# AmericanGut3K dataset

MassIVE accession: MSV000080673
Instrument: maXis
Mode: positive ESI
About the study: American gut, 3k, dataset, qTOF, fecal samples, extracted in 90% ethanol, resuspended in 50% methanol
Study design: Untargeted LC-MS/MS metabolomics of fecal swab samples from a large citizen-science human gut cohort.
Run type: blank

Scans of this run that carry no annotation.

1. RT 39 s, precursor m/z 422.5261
S [above 40% of base peak]: [131.0014, 149.0141, 377.0202]
M [10-40%]: [167.0010, 204.9719, 247.9382, 269.9336, 287.9462, 292.6914, 311.9520, 351.3454, 381.0447, 386.0157, 413.9785]

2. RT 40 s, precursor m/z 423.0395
S [above 40% of base peak]: [131.0008, 149.0111, 377.0222]
M [10-40%]: [167.0186, 227.9298, 247.9323, 252.9348, 254.9269, 269.9373, 294.7925, 354.8467, 371.9706, 382.6771, 397.0342]

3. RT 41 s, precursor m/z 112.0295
S [above 40% of base peak]: [93.0205, 99.0203, 112.0278]
M [10-40%]: [84.0152, 90.0155, 102.0246]
W [below 10%]: [75.0097, 94.0235, 106.0289]

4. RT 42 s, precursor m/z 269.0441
S [above 40% of base peak]: [177.0069, 195.0184]
M [10-40%]: [130.9995, 149.0119, 178.0168, 223.0497]
W [below 10%]: [167.0245, 168.0262, 176.1035, 199.9499, 213.0289, 224.9849, 241.9934, 264.8918]

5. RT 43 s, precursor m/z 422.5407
S [above 40% of base peak]: [131.0000, 149.0120, 377.0185]
M [10-40%]: [167.0221, 204.9732, 216.9158, 245.9361, 246.9203, 359.9168, 376.4362, 378.0182, 386.0237, 397.9757, 415.9750]

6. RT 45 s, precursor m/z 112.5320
S [above 40% of base peak]: [90.0153, 93.0207, 99.0210]
M [10-40%]: [75.0093, 84.0150]
W [below 10%]: [80.0121, 84.0583, 102.0271]

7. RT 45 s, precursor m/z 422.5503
S [above 40% of base peak]: [131.0041, 149.0130, 167.0219, 247.9337, 377.0135]
M [10-40%]: [100.9906, 150.0135, 236.8377, 268.9316, 287.9604, 300.8000, 310.9298, 331.9641, 355.9531]

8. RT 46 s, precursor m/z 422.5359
S [above 40% of base peak]: [377.0153]
M [10-40%]: [112.9926, 131.0010, 149.0120, 151.0108, 167.0253, 223.0485, 243.9449, 268.9262, 269.9502, 386.0207, 395.9528, 397.9664, 413.9787]

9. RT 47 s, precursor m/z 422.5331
S [above 40% of base peak]: [131.0024, 149.0130, 167.0212, 377.0181]
M [10-40%]: [98.9783, 245.9365, 287.8682, 297.9882, 331.9618, 376.6612, 376.7535, 386.0255, 393.9859, 397.9698]

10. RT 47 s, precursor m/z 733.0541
S [above 40% of base peak]: [622.0311, 644.0148]
M [10-40%]: [131.0022, 377.0208, 645.0165]
W [below 10%]: [149.0120, 243.9369, 254.9456, 362.7303, 376.7578, 602.0124, 623.0165, 640.9967, 644.1240]

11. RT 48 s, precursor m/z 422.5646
S [above 40% of base peak]: [377.0189]
M [10-40%]: [112.0227, 112.9955, 149.0144, 167.0229, 180.9668, 223.0527, 247.9303, 329.9570, 373.9665, 376.6877, 376.8284, 386.0230, 397.0253]

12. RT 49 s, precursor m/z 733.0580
S [above 40% of base peak]: [644.0099]
M [10-40%]: [115.0377, 377.0158, 622.0290]
W [below 10%]: [149.0117, 328.8221, 455.9828, 509.8242, 621.7595, 645.0160]

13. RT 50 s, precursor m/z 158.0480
S [above 40% of base peak]: [112.0289]
M [10-40%]: [93.0216, 121.0331]
W [below 10%]: [84.0148, 99.0181]

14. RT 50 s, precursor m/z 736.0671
S [above 40% of base peak]: [644.0091]
M [10-40%]: [115.0364, 377.0109, 622.0330, 645.0137]
W [below 10%]: [131.0035, 149.0119, 167.0197, 376.7321, 386.0222, 623.0396, 646.0203]

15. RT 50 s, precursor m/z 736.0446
S [above 40% of base peak]: [644.0109]
M [10-40%]: [377.0249, 622.0303, 645.0158]
W [below 10%]: [115.0362, 386.0203, 602.0233, 623.0237]

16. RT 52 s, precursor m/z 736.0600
S [above 40% of base peak]: [644.0134]
M [10-40%]: [377.0185, 622.0273, 645.0138]
W [below 10%]: [115.0372, 149.0129, 558.0206, 617.9561, 623.0309, 641.0151, 644.4482, 646.0139]

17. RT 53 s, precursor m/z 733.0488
S [above 40% of base peak]: [644.0080]
M [10-40%]: [115.0373, 377.0202, 622.0257]
W [below 10%]: [149.0112, 376.6845, 386.0280, 540.0057, 624.0356, 641.0041, 645.0132]

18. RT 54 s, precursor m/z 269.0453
S [above 40% of base peak]: [149.0116, 177.0083, 195.0181]
M [10-40%]: [131.0051, 167.0224]
W [below 10%]: [81.0703, 157.0024, 175.0304, 178.0086, 183.9592, 196.0263, 213.0296, 223.0478]

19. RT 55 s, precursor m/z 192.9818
S [above 40% of base peak]: [164.9842]
M [10-40%]: [125.9619, 134.9729, 144.9594, 145.9622, 146.9729, 148.9889, 163.9798]
W [below 10%]: [82.9299, 118.9837, 126.9738, 149.9921, 151.9503, 169.9554]

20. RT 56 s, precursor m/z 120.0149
S [above 40% of base peak]: [111.0092, 112.0278, 120.0144]
M [10-40%]: [78.9848, 84.0146, 93.0222, 98.0019, 105.0095, 107.0063, 114.0125, 115.0128]
W [below 10%]: [96.9942, 101.0056, 106.0025]

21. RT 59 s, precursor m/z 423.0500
S [above 40% of base peak]: [130.9993, 149.0117, 377.0153]
M [10-40%]: [167.0168, 229.9256, 243.9427, 246.9220, 247.9408, 376.1867, 376.4590, 376.9724, 386.0286, 391.9682]
W [below 10%]: [331.3510]

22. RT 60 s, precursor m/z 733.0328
S [above 40% of base peak]: [644.0119]
M [10-40%]: [622.0192, 645.0121]
W [below 10%]: [115.0359, 131.0004, 149.0142, 167.0261, 338.7170, 339.0046, 373.9644, 516.0624, 637.6735]

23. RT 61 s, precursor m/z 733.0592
S [above 40% of base peak]: [644.0101]
M [10-40%]: [115.0360, 622.0267]
W [below 10%]: [131.0018, 149.0104, 377.0289, 641.0110, 645.0066]

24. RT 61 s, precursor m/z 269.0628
S [above 40% of base peak]: [195.0192]
M [10-40%]: [131.0028, 149.0135, 177.0052, 223.0494]
W [below 10%]: [116.0705, 167.0166, 197.0173, 197.9974, 213.0196, 218.0357, 222.9720, 226.8722, 241.8778]

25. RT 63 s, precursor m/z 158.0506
S [above 40% of base peak]: [112.0281]
M [10-40%]: [93.0196, 121.0334]
W [below 10%]: [84.0154, 99.0188, 103.0225]

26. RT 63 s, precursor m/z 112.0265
S [above 40% of base peak]: [93.0203, 99.0203, 112.0285]
M [10-40%]: [84.0153, 90.0160]
W [below 10%]: [75.0084, 97.0236, 102.0251, 103.0236, 106.0311]

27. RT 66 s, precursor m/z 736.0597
S [above 40% of base peak]: [644.0098]
M [10-40%]: [622.0210, 645.0145]
W [below 10%]: [115.0377, 116.0380, 149.0111]

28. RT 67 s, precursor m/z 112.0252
S [above 40% of base peak]: [93.0208, 112.0278]
M [10-40%]: [84.0151, 90.0152, 99.0201]
W [below 10%]: [75.0110, 103.0224, 106.0271]

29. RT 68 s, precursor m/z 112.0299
S [above 40% of base peak]: [93.0206, 99.0205, 112.0284]
M [10-40%]: [84.0149, 90.0152]
W [below 10%]: [75.0115]

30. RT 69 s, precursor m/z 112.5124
S [above 40% of base peak]: [93.0203, 99.0211]
M [10-40%]: [84.0154]
W [below 10%]: [75.0107, 81.0115, 82.9791, 90.0148, 102.0251]

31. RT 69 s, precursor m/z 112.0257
S [above 40% of base peak]: [93.0201, 99.0212, 112.0287]
M [10-40%]: [84.0160]
W [below 10%]: [75.0088, 90.0138]

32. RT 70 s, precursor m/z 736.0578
S [above 40% of base peak]: [644.0073]
M [10-40%]: [115.0368, 622.0337, 645.0163]
W [below 10%]: [377.0221, 386.0244, 644.0787]

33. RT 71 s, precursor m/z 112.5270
S [above 40% of base peak]: [84.0162, 93.0205, 99.0204]
M [10-40%]: [75.0100, 90.0157]
W [below 10%]: [95.0137, 103.0237, 108.0254]

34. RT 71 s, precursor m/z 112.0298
S [above 40% of base peak]: [93.0205, 99.0202, 112.0288]
M [10-40%]: [84.0158, 90.0152]
W [below 10%]: [75.0120, 106.0291]

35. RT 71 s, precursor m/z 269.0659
S [above 40% of base peak]: [131.0007, 149.0120, 177.0073, 195.0168]
M [10-40%]: [167.0224]
W [below 10%]: [98.9743, 112.9921, 179.0055, 184.9719, 185.0991, 223.0518, 231.9711, 260.8790]

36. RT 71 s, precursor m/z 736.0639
S [above 40% of base peak]: [644.0113]
M [10-40%]: [622.0302, 645.0129]
W [below 10%]: [115.0367, 130.9998, 149.0139, 377.0122, 623.0341, 641.0059]

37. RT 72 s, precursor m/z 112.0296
S [above 40% of base peak]: [93.0207, 99.0204, 112.0288]
M [10-40%]: [84.0162, 90.0153, 106.0285]
W [below 10%]: [75.0115, 94.0171, 98.9439, 102.0208]

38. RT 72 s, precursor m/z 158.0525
S [above 40% of base peak]: [112.0286, 121.0335]
M [10-40%]: [93.0209, 99.0202]
W [below 10%]: [90.0148]

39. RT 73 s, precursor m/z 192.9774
S [above 40% of base peak]: [164.9843, 192.9811]
M [10-40%]: [134.9766, 148.9873, 151.9753, 156.0373]
W [below 10%]: [102.9470, 105.9685, 115.9570, 131.9498, 138.9669, 139.9582, 144.9653, 161.9547]

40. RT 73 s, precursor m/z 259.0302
S [above 40% of base peak]: [131.0022, 184.9909, 223.0478]
M [10-40%]: [126.0275, 149.0112, 166.9765, 167.0226, 202.9989]
W [below 10%]: [168.9747, 171.9207, 186.9903, 203.9716, 224.0526, 241.0597]

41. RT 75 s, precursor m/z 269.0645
S [above 40% of base peak]: [167.0222, 177.0074, 195.0170]
M [10-40%]: [131.0017, 149.0123, 196.0192, 223.0440]
W [below 10%]: [150.9160, 151.0182, 178.0068, 194.0139, 213.0017, 258.8792, 262.8856]

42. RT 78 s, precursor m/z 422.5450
S [above 40% of base peak]: [131.0017, 149.0120, 377.0186]
M [10-40%]: [83.9766, 119.0020, 167.0027, 173.0448, 234.9655, 247.9316, 292.9164, 333.9421, 334.4021]
W [below 10%]: [254.9300, 369.8560]

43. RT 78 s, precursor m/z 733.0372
S [above 40% of base peak]: [622.0278, 644.0128]
M [10-40%]: [115.0365, 377.0301, 645.0112]
W [below 10%]: [130.9992, 149.0164, 167.0228, 378.9333, 384.8512, 396.9128, 397.0244, 512.9193, 602.0261]

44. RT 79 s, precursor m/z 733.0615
S [above 40% of base peak]: [644.0115]
M [10-40%]: [115.0362, 131.0002, 377.0236, 540.0067, 622.0210, 645.0245]
W [below 10%]: [331.9448, 386.0344, 574.0099, 602.0208, 608.9786, 640.9976, 668.1105]

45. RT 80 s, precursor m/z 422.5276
S [above 40% of base peak]: [131.0029, 377.0149, 386.0197]
M [10-40%]: [134.9960, 149.0132, 167.0258, 173.9965, 190.0365, 243.9377, 247.9302, 288.9360, 289.9435, 377.2933, 393.9779]

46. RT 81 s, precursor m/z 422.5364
S [above 40% of base peak]: [131.0020, 149.0137, 377.0194]
M [10-40%]: [167.0234, 186.9708, 226.9762, 229.9234, 247.9320, 269.9963, 285.9576, 308.6918, 311.9491, 374.1253, 386.0238]

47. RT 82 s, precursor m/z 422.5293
S [above 40% of base peak]: [149.0121, 377.0155]
M [10-40%]: [131.0032, 135.9240, 152.0141, 167.0222, 193.9740, 279.8895, 287.9533, 331.9532, 375.9946, 376.2671, 397.0352, 397.4599]

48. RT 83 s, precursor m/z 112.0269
S [above 40% of base peak]: [93.0204, 99.0204, 112.0280]
M [10-40%]: [84.0161, 90.0158]
W [below 10%]: [75.0094, 82.9821]

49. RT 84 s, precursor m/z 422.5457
S [above 40% of base peak]: [131.0027, 149.0141, 377.0184, 386.0205]
M [10-40%]: [100.9921, 153.0020, 167.0220, 288.9476, 329.9631, 353.9653, 376.6947, 376.7575, 385.4617, 397.0277]

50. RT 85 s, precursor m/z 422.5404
S [above 40% of base peak]: [131.0001, 149.0131, 377.0198, 386.0225]
M [10-40%]: [167.0235, 185.0354, 247.9310, 297.7108, 353.9505, 361.0526, 376.7269, 376.7629, 393.9728, 397.0304]

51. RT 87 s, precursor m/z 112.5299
S [above 40% of base peak]: [93.0206, 99.0193]
M [10-40%]: [75.0106, 84.0153]
W [below 10%]: [90.0143, 94.0220, 102.0273]

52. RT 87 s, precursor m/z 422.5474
S [above 40% of base peak]: [131.0005, 149.0129, 376.7508, 377.0164]
M [10-40%]: [83.0917, 112.9924, 229.9249, 245.9395, 252.9285, 285.9566, 311.9404, 342.3694, 386.0238, 397.0243]

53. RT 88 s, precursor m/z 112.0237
S [above 40% of base peak]: [93.0203, 99.0216]
M [10-40%]: [84.0148, 90.0166]
W [below 10%]: [75.0108, 94.0219, 102.0282, 106.0282]

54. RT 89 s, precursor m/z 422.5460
S [above 40% of base peak]: [131.0033, 149.0114, 377.0160, 386.0255]
M [10-40%]: [167.0230, 182.9678, 223.0504, 250.9126, 289.9412, 338.0002, 340.9241, 345.8194, 377.2323, 411.9806]

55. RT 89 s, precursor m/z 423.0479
S [above 40% of base peak]: [130.9996, 149.0153, 377.0188]
M [10-40%]: [100.9944, 116.9843, 229.9273, 245.9330, 247.9280, 269.9379, 289.9429, 296.9577, 300.9325, 376.4135, 394.8563]

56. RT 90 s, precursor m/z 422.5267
S [above 40% of base peak]: [131.0008, 149.0110, 377.0178]
M [10-40%]: [167.0241, 227.9256, 313.9734, 317.9971, 333.9473, 386.0267, 393.9591]
W [below 10%]: [171.9581, 308.7026, 378.0173, 391.9687]

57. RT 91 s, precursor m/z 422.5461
S [above 40% of base peak]: [131.0040, 149.0130, 167.0233, 377.0186]
M [10-40%]: [86.9745, 212.8827, 212.9164, 224.9199, 247.9217, 331.9547, 386.0334, 393.9707, 397.0316, 415.9753]

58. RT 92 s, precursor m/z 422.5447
S [above 40% of base peak]: [149.0112, 377.0193]
M [10-40%]: [130.9994, 167.0246, 227.9244, 229.9221, 241.9510, 245.9375, 254.9258, 377.0553, 386.0207, 390.4314, 393.9746, 417.9648]

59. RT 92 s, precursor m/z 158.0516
S [above 40% of base peak]: [112.0288]
M [10-40%]: [93.0196, 121.0346]
W [below 10%]: [84.0164, 90.0149, 99.0200, 131.0000]

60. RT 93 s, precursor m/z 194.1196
S [above 40% of base peak]: [164.9834, 194.1183]
M [10-40%]: [125.0169, 134.9709, 146.9723, 147.0291, 170.9800]
W [below 10%]: [89.0628, 131.0002, 132.9514, 135.0461, 138.0666, 149.0097, 149.9909]
